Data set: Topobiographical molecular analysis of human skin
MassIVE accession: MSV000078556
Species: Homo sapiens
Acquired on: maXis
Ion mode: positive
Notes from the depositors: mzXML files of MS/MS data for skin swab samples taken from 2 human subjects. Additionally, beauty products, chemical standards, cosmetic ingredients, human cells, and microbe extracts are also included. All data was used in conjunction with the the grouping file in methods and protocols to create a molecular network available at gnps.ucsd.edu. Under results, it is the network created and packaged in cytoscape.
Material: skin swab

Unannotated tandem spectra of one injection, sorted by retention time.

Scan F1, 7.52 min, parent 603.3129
603.3150	100
523.3563	16
151.0322	14
483.3640	13
142.9366	12
366.1306	10
499.3556	9
239.0840	9
365.1311	8
484.3630	8
149.0183	8
285.2776	8
283.2630	8
601.3906	8

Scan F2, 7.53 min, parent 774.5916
774.5934	100
757.5648	17
677.4762	8
177.1092	5
337.0956	4
221.1323	4
133.0870	4
758.5642	4
493.4157	4
174.1635	4
207.7846	4
107.0483	4
772.5087	4
371.2436	3

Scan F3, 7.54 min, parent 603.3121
603.3123	100
499.3603	17
483.3607	13
601.3974	13
365.1328	10
151.0323	9
261.1123	7
524.4014	7
237.0791	6
265.0807	6
291.1596	6
376.7146	6
106.0366	6
177.1117	6

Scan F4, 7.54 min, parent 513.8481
309.2766	100
502.8553	55
513.8511	52
511.3720	38
505.3420	32
133.0875	30
503.3644	25
503.8658	19
506.3397	18
511.8672	17
510.4346	15
109.1020	13
505.8356	13
174.0796	12

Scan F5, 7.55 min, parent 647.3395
647.3397	100
337.1024	15
527.3873	10
528.3932	8
142.9394	4
347.2548	3
195.0592	3
331.1695	3
307.1492	3
239.0865	3
567.3839	2
265.1039	2
287.1461	2
427.3563	2

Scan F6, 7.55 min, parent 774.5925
774.5923	100
757.5684	12
758.5624	6
133.0842	6
677.4745	5
299.2936	5
772.5076	5
678.4727	4
771.5881	4
248.1649	4
155.1377	4
459.2702	4
267.1369	4
442.2720	4

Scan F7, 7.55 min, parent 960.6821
960.6812	100
309.2784	65
310.2810	21
943.6583	12
171.1046	5
205.1906	5
157.0827	5
99.0417	4
354.2991	4
705.4694	4
95.0856	4
181.0976	4
219.2118	4
324.1877	4

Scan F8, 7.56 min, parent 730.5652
730.5663	100
713.5367	17
633.4529	10
337.1053	9
714.5394	8
299.2961	7
365.1419	4
234.0703	4
435.1429	4
725.0067	4
243.1480	3
338.1196	3
503.3114	3
367.1331	3

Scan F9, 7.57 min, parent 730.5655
730.5657	100
633.4530	43
634.4596	23
713.5371	22
714.5458	9
337.1004	7
615.4380	7
133.0893	6
629.5013	5
365.1338	5
371.2294	4
338.1094	4
435.2962	4
404.2702	4

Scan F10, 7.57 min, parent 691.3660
691.3645	100
571.4164	33
572.4188	10
689.4861	7
239.0842	6
681.4832	4
265.1606	4
590.4305	4
680.9747	4
688.5413	4
309.1254	3
573.4241	3
364.2929	3
681.9702	3

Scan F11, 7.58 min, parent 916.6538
916.6561	100
309.2766	96
789.9856	55
565.9611	46
677.9777	44
310.2782	40
321.9289	23
341.9383	19
453.9474	17
250.9110	16
899.6218	15
545.9543	13
431.9471	12
657.9717	12

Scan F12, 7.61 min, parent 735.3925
735.3914	100
615.4434	34
634.4588	10
635.4577	9
616.4467	5
391.2762	5
633.4513	4
631.4465	4
239.0868	4
365.1376	4
655.5045	3
636.4639	2
415.3136	2
617.4539	2

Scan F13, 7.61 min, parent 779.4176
779.4168	100
659.4702	28
660.4766	15
678.4791	13
679.4899	8
677.4784	6
699.5196	4
661.4791	4
662.4728	3
680.4835	3
334.1755	3
117.0871	2
183.0989	2
453.3281	2

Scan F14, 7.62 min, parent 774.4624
677.4800	100
678.4817	33
679.4907	14
659.4700	7
673.5253	4

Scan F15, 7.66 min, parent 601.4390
599.6830	100
365.2469	86
598.6761	86
593.1160	73
593.6109	51
133.1268	40
261.1942	36
177.1666	30
583.6546	29
366.8836	26
207.1686	25
581.6463	24
366.2466	23
565.5925	23

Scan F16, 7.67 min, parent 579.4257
571.0916	100
571.5945	94
133.1293	73
572.1000	65
573.5723	38
459.4344	37
577.6176	27
177.1677	27
131.1090	26
333.2943	24
309.2434	23
441.3648	23
117.1264	22
219.1958	22

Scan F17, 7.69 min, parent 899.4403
177.1460	100
377.3131	60
577.4819	39
105.0659	17
578.4846	15
178.1517	13
378.3176	12
777.6553	7
705.5727	6
579.4860	5
183.1597	5
123.0817	4
111.0786	4
379.3202	4

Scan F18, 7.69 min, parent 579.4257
571.5970	100
577.5948	80
133.1292	73
573.5718	59
309.3774	58
571.0916	58
577.4950	40
339.2256	34
577.5312	31
246.1050	28
268.2021	28
177.1635	27
215.0790	27
285.2134	27

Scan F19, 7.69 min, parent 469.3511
449.5244	100
450.5280	75
239.2238	62
133.1283	27
451.5348	26
177.1512	15
453.4790	14
405.4886	10
221.2076	9
111.1154	8
157.1354	7
175.1527	7
176.1582	7
453.5562	7

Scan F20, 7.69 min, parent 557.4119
549.0709	100
549.5765	63
133.1259	55
550.0744	43
371.2151	33
554.6359	30
372.2181	25
102.0982	22
177.1656	18
223.1337	17
555.6413	16
355.1782	15
550.5841	15
225.1117	14

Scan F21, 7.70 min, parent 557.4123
557.4122	100
548.8984	34
549.4024	18
133.0835	11
371.0964	11
372.1033	11
549.8984	9
551.3768	9
555.4517	8
223.0655	7
102.0645	6
117.0886	6
313.2794	5
377.2165	5

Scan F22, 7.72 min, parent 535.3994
535.3979	100
526.8857	41
529.3630	14
527.3901	13
133.0857	11
527.8890	11
529.8656	9
177.1113	5
102.0679	4
377.2165	4
417.2350	3
530.3655	3
426.3375	3
313.3033	3

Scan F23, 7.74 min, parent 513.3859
513.3857	100
504.8702	71
505.3731	37
507.8483	27
507.3513	19
133.0848	12
505.8778	11
481.3456	10
392.7477	7
506.3689	6
508.3570	5
123.0801	4
385.7981	4
313.2740	4

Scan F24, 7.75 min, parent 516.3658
516.3609	100
313.2715	87
513.8875	55
504.8715	55
513.3879	52
505.3738	47
227.1268	44
245.1352	37
514.3943	37
483.3670	32
507.3478	30
481.3533	23
507.8492	23
505.8723	22

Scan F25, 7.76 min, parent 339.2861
337.1039	100
339.2852	65
203.0182	4

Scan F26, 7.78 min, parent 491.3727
482.8603	100
485.3388	60
491.3719	55
483.3628	40
485.8378	30
133.0884	22
177.1092	15
483.8674	15
486.8386	12
371.2307	11
313.3127	10
221.1351	8
252.1646	8
370.7395	8

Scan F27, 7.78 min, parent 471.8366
471.8392	100
463.3257	76
460.8463	47
469.3597	45
463.8271	36
461.3479	35
469.8571	30
461.8498	14
464.3270	14
351.1966	11
177.1112	11
133.0850	10
351.7020	8
340.2062	8

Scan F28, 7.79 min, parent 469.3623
460.8459	100
461.3463	81
469.3608	61
463.3231	59
463.8267	40
351.1968	13
461.8510	12
133.0847	12
452.3336	9
340.2081	7
464.3283	7
462.3460	6
313.3116	5
453.3471	5

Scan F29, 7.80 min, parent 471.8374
463.3229	100
460.8480	94
471.8358	92
461.3451	56
461.8479	48
463.8261	43
469.3604	42
351.2016	27
177.1083	27
452.3360	23
313.3111	22
464.3250	20
455.3729	20
469.8588	20

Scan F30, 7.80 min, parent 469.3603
460.8446	100
463.3239	66
469.3566	57
461.3473	52
463.8266	35
133.0858	30
461.8518	26
351.1973	25
199.1272	17
366.2572	17
340.2044	13
388.2856	13
357.3304	13
453.3576	13

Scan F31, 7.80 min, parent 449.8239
441.3111	100
449.8226	63
441.8111	47
438.8332	32
439.8367	21
439.3334	16
442.3161	15
447.8452	15
318.1989	14
329.1848	10
254.1419	9
221.1351	8
133.0835	8
447.3492	7

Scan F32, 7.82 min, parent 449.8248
441.3090	100
441.8146	68
449.8235	66
439.3302	47
329.1873	43
438.8335	37
442.3198	21
439.8352	18
232.1306	16
447.8491	14
210.1172	14
318.1936	13
329.6876	13
366.2628	12

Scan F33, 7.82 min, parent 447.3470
438.8299	100
441.3112	92
445.3671	52
447.3424	44
439.8292	27
439.3334	26
441.8110	26
442.3118	19
133.0886	19
318.1949	18
327.1959	16
427.3628	16
329.1934	15
428.3662	12

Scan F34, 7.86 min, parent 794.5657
794.5674	100
790.6129	11
791.6160	6
773.5850	3
774.5908	2
792.6199	2
791.5333	1
485.2467	1

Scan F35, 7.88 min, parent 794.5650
794.5663	100
790.6151	13
449.3186	8
791.6207	6
485.2380	6
773.5828	6
792.5550	5
791.5372	4
199.1413	4
394.2951	4
448.8313	4
151.1056	4
197.1320	4
255.0681	4

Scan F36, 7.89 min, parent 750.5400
750.5391	100
746.5850	13
747.5906	7
729.5661	3
730.5710	3
748.5901	3
309.2784	3
629.4627	2
278.9531	2
178.1240	2
200.1554	2
327.1476	2
365.1308	2
398.2329	2

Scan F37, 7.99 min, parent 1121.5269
1121.5228	100
617.3266	29
529.2768	21
799.3856	17
177.0925	15
800.3883	13
377.1917	12
545.2359	12
746.3440	11
745.3368	10
423.1946	9
999.4709	9
599.2879	8
515.4163	7

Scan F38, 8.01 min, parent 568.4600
551.4490	100
552.4542	29
313.3067	25
327.1998	23
553.4531	16
177.1117	12
133.0837	11
119.0855	11
357.3376	10
328.2090	8
566.4209	8
296.7404	7
134.0860	7
161.1186	6

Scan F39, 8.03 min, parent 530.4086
530.4080	100
497.3781	18
327.2829	12
313.2698	9
142.9421	9
245.1437	9
371.3083	8
375.8349	8
511.4113	8
160.9408	8
239.1391	7
262.1398	7
427.1751	7
528.3530	7

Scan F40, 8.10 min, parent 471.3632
471.3663	100
117.0905	8
332.2700	8
239.2389	8
130.1578	8
428.1620	8
141.0838	7
233.1707	7
276.0451	6
120.1052	6
176.1341	6
260.9341	6
437.3726	6
97.0611	6

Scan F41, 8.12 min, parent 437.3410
437.3391	100
149.1023	12
419.3669	11
109.1013	11
294.2318	11
110.1058	11
149.0619	11
147.1119	10
159.1156	10
195.1169	10
239.1558	10
301.2161	10
420.3726	10
108.0605	9

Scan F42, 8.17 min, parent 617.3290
617.3290	100
497.3783	13
615.4229	10
151.0312	8
142.9393	8
498.3758	7
537.3673	6
265.0980	6
195.0605	6
493.3511	5
239.0897	4
481.2993	4
513.3723	4
104.9909	4

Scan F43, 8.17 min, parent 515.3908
515.3898	100
479.3668	11
512.4729	8
254.1352	7
134.0906	7
171.1149	7
207.1372	7
453.3193	7
127.0733	7
143.0696	7
174.1528	6
219.1115	6
307.2779	6
341.2975	6

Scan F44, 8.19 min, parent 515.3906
515.3878	100
497.3763	10
231.1163	9
513.3774	8
499.3839	7
493.8502	6
95.0832	6
213.1119	6
336.1881	6
390.2704	6
352.2473	6
435.1840	6
211.1048	5
377.2276	5

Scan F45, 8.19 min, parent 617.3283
617.3288	100
497.3801	14
142.9353	10
572.4182	9
615.4505	8
287.1498	5
327.1891	5
538.4639	4
239.0844	4
498.3836	4
537.4360	4
160.9509	3
249.2212	3
395.2586	3

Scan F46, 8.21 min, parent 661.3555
661.3549	100
541.4042	11
659.4776	7
542.4138	5
133.0858	3
142.9366	2
650.9594	2
653.4500	2
177.1111	2
193.0408	2
239.0868	2
221.1396	2
265.1000	2
651.4693	2

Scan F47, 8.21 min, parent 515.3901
515.3910	100
513.3627	8
211.1018	7
177.0877	7
316.1406	7
381.2773	7
332.1684	7
369.2614	7
512.2117	7
109.0652	6
119.0833	6
141.1148	6
312.9460	6
513.2650	6

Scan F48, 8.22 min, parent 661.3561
661.3556	100
541.4067	15
542.4079	6
142.9367	3
239.0836	2
195.0582	2
557.4005	2
265.1009	1
581.3959	1
537.3694	1
151.0340	1
283.1110	1
243.1185	1
131.0047	1

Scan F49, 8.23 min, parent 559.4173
559.4164	100
121.1030	5
227.1234	5
525.3969	5
298.1667	5
290.1029	5
115.0608	4
264.2395	4
263.1870	4
325.2657	4
423.1740	4
174.1371	4
239.2358	4
300.2232	4

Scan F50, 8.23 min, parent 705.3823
705.3807	100
365.1334	26
585.4318	20
586.4334	13
366.1388	4
604.4417	4
605.4520	3
283.1071	3
541.4065	3
587.4391	3
367.1433	3
287.1449	2
142.9378	2
239.0855	2

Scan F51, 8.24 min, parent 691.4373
691.4382	100
227.1270	51
483.3645	48
415.2280	41
397.2203	37
653.4566	33
654.4633	33
484.3717	25
125.0948	24
689.5165	20
416.2346	16
97.0983	16
228.1282	12
398.2217	11

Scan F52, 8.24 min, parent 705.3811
705.3824	100
585.4327	23
365.1350	14
586.4344	6
366.1396	5
239.0842	2
605.4511	2
603.4452	2
287.1430	2
142.9381	2
604.4437	2
265.0992	2
309.1281	2
625.4249	2

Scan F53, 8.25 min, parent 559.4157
559.4134	100
511.3409	17
540.4382	17
524.3508	16
498.8706	12
494.6988	12
97.0689	11
115.1120	11
301.2092	11
231.1248	11
175.1295	10
500.8446	10
508.8501	10
512.3296	10

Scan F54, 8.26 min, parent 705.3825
705.3825	100
585.4321	23
365.1334	16
586.4359	9
366.1400	3
239.0865	3
287.1431	2
604.4490	2
265.0999	2
605.4503	2
309.1250	2
587.4376	2
283.1114	2
142.9360	2

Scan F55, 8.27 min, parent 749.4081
749.4074	100
629.4586	34
630.4599	8
648.4697	5
649.4696	4
239.0886	3
265.1005	2
669.5083	2
309.1295	2
331.1729	2
631.4732	2
747.4661	2
650.4714	2
243.1231	2

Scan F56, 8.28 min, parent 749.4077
749.4081	100
629.4579	17
630.4634	8
648.4710	7
649.4733	4
173.1520	2
647.4657	2
195.0593	2
650.4744	2
309.1237	2
231.1950	2
269.7156	1
645.4552	1
669.5072	1

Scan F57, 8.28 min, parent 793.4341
793.4340	100
673.4835	24
674.4893	12
692.4966	9
693.5023	7
365.1342	7
691.4929	4
791.5809	3
675.4886	3
705.3896	3
694.4960	2
239.0842	2
142.9396	2
327.1337	2

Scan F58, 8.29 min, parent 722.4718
642.5134	100
643.5191	37
647.4700	15
625.4830	14
644.5192	11
719.4725	7
365.1255	6
720.4773	6
626.4899	6
337.1039	4
415.2511	4
343.3157	4
405.3341	4
474.3547	3

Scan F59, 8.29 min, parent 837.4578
837.4611	100
717.5074	23
736.5179	17
718.5160	16
735.5206	6
737.5348	4
750.4178	4
705.3813	4
835.6111	4
749.4061	3
239.0835	3
377.1827	3
738.5272	3
719.5144	3

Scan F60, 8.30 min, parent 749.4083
749.4091	100
629.4587	30
630.4659	10
648.4727	8
649.4747	4
239.0839	4
647.4744	3
631.4651	3
142.9359	2
669.5099	2
449.3290	1
173.1501	1
381.2963	1
650.4783	1

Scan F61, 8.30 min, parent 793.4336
793.4337	100
673.4852	26
674.4874	11
692.4988	11
693.4987	7
142.9361	3
675.4908	3
691.4954	3
365.1331	3
713.5408	2
239.0863	2
309.1290	2
366.1373	2
629.4639	2

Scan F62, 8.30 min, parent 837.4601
837.4595	100
717.5089	31
736.5285	17
718.5155	13
737.5280	12
735.5240	10
835.6036	7
719.5196	6
705.3930	5
751.4090	4
738.5232	4
749.4086	4
706.3812	3
239.0836	3

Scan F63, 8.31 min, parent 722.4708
642.5125	100
643.5160	38
719.4684	16
644.5237	14
647.4659	14
720.4706	12
625.4906	8
291.2114	5
626.5012	5
645.5111	5
627.4920	4
269.7197	3
141.1090	3
715.5185	3

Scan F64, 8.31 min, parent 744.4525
647.4681	100
648.4716	31
629.4603	14
649.4747	8
663.4382	5

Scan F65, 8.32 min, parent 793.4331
793.4340	100
673.4843	24
674.4869	14
692.4960	8
693.5002	5
675.4875	4
239.0848	3
691.4991	3
694.5048	2
365.1357	2
585.4342	2
705.3698	1
477.3501	1
689.5201	1

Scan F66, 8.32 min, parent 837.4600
837.4581	100
717.5094	22
736.5214	16
718.5107	10
737.5264	8
735.5213	5
673.4921	4
719.5165	3
738.5204	3
749.4135	3
835.6005	2
265.1064	2
757.5812	2
759.5756	2

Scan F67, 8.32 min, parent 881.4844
881.4864	100
761.5355	18
780.5479	17
762.5416	7
781.5555	6
879.6288	6
779.5485	4
749.4067	4
794.4417	3
793.4280	3
782.5553	3
331.1656	3
673.4861	3
878.4181	2

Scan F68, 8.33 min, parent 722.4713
642.5146	100
643.5129	55
647.4674	24
644.5156	22
720.4692	13
625.4867	9
687.4359	8
720.6285	7
101.0640	7
171.0993	7
173.1285	7
337.7612	7
270.7034	7
719.5293	7

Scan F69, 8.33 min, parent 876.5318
779.5477	100
780.5541	47
781.5490	14
761.5366	7
775.5954	6
774.5847	5
874.6882	3
776.5950	3

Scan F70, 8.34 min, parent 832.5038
735.5202	100
736.5248	39
737.5280	11
717.5072	7
731.5800	5
732.5728	5
830.6612	4

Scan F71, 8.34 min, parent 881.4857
881.4874	100
780.5475	29
761.5374	27
762.5426	9
781.5540	9
749.4141	9
879.6268	8
793.4362	6
779.5479	5
782.5635	4
878.6474	4
878.6010	4
780.6121	3
227.1204	3

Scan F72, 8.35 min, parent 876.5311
779.5498	100
780.5495	59
761.5431	19
781.5575	12
775.5906	12
776.5888	11
793.4303	5
774.5826	4
782.5465	4
873.6438	4
366.1316	4
453.3617	3
649.8997	3
795.5474	3

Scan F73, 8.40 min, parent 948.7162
948.7176	100
945.5630	12
149.1299	10
932.6908	10
133.1002	9
428.1250	8
630.7827	8
187.1129	8
601.4225	8
719.4504	8
249.1115	7
261.1783	7
307.1944	7
489.3189	7

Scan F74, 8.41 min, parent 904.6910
904.6899	100
887.6674	15
888.6719	9
184.0778	8
286.9321	8
901.6185	8
245.1454	8
587.3325	8
365.1306	8
483.3606	8
605.4665	8
174.1582	7
291.2285	7
433.2909	7

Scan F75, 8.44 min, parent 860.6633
860.6636	100
843.6426	12
519.3596	9
857.6634	9
143.0721	8
341.3479	7
117.0872	7
859.0337	7
149.0936	7
163.1148	7
520.3556	7
91.0538	6
291.7342	6
645.3618	6

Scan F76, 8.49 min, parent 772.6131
772.6115	100
755.5856	20
756.5931	10
366.1418	8
385.3688	7
365.1371	6
133.0850	5
403.2153	5
757.5832	5
263.1483	4
275.1868	4
503.3115	4
131.0711	4
536.4707	4

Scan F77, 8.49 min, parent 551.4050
548.9257	100
551.4039	95
540.4148	82
539.9138	63
548.4238	61
549.4289	41
295.2254	39
542.3897	34
117.0892	25
540.9138	24
173.1529	23
296.2289	23
115.1111	20
272.2006	19

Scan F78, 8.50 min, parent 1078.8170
1078.8152	100
173.1492	12
613.4172	10
381.1765	7
423.3294	7
121.0636	6
231.1894	6
435.2296	6
133.1001	6
416.2255	6
895.6420	6
175.1302	6
244.1564	6
401.2974	6

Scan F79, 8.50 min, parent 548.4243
548.4236	100
539.9103	84
540.4119	55
542.3872	33
173.1519	32
540.9164	28
295.2236	25
233.1716	18
115.1110	17
542.8907	16
541.4133	16
298.7375	15
231.1935	14
214.1581	9

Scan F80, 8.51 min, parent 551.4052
551.4047	100
548.4233	57
548.9314	44
540.4136	42
549.4271	36
539.9102	36
540.9149	28
173.1537	26
542.8881	22
231.1964	21
295.2293	19
429.2816	18
542.3851	18
541.4200	16

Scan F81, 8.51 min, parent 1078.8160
1078.8153	100
427.2820	8
109.1026	7
705.4794	7
216.9275	6
244.0415	6
475.3425	6
396.3622	5
600.9105	5
796.5292	5
161.1401	5
227.1564	5
291.1571	5
343.2568	5

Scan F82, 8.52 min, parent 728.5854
728.5866	100
711.5582	15
227.1279	11
453.2440	10
712.5610	8
713.5784	7
483.3625	6
337.1034	6
521.3807	6
133.0844	6
692.4836	6
710.4952	6
726.5026	6
249.1092	5

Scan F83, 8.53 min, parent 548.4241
548.4235	100
539.9088	86
540.4130	67
542.3846	47
173.1529	38
231.1947	26
298.7399	20
540.9147	16
359.2558	15
542.8914	15
115.1090	12
269.7202	11
445.3055	11
540.7758	11

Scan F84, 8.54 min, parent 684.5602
684.5601	100
667.5339	30
668.5378	10
133.0835	8
385.3683	5
415.2533	5
366.1379	4
669.5434	4
341.3369	4
365.1299	3
579.4760	3
265.1702	3
649.5602	3
309.1868	2

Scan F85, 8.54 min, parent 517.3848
517.3871	100
515.3657	24
177.0890	20
233.1190	14
396.1920	12
341.3056	11
515.3276	11
229.1534	10
242.1537	9
176.0259	9
98.0646	9
327.2876	9
199.1271	8
203.0374	7

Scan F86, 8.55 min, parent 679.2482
365.1334	100
337.1019	42
366.1353	35
338.1052	9
667.5333	5
283.2646	5
677.4677	5
676.4550	5
181.1295	4
105.0671	4
545.3393	4
111.1137	4
339.2462	4
629.3503	4

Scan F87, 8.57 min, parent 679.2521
365.1336	100
337.1035	47
366.1378	28
677.4650	13
283.2634	10
367.1422	10
338.1085	9
665.4913	6
677.6113	6
377.1890	5
173.1547	5
284.1805	5
365.2990	5
676.4605	5

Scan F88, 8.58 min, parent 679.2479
365.1355	100
337.1039	52
366.1379	24
677.4609	12
338.1068	10
663.5233	6
367.1435	5
283.2617	5
675.4609	5
677.4751	4
676.6093	4
429.3599	4
201.1212	4
339.1080	4

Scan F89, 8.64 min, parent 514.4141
514.4129	100
177.0897	14
370.3511	10
384.3505	9
177.1118	9
123.0734	8
167.1078	8
260.9244	8
135.1170	8
147.1167	8
137.1211	8
240.1653	8
355.2799	8
133.0956	7

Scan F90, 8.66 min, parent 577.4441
577.4412	100
568.9341	55
569.4335	37
233.1729	26
569.9292	21
575.4169	20
571.4078	17
337.1076	16
173.1512	14
272.1977	14
571.9059	12
231.1918	10
175.1316	9
505.3394	9

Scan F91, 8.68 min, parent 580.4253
580.4254	100
577.4427	55
577.9484	51
568.9319	34
578.4501	29
173.1536	19
233.1702	16
272.1948	16
569.9373	15
270.2163	14
569.4322	13
289.2341	13
571.4100	13
175.1328	9
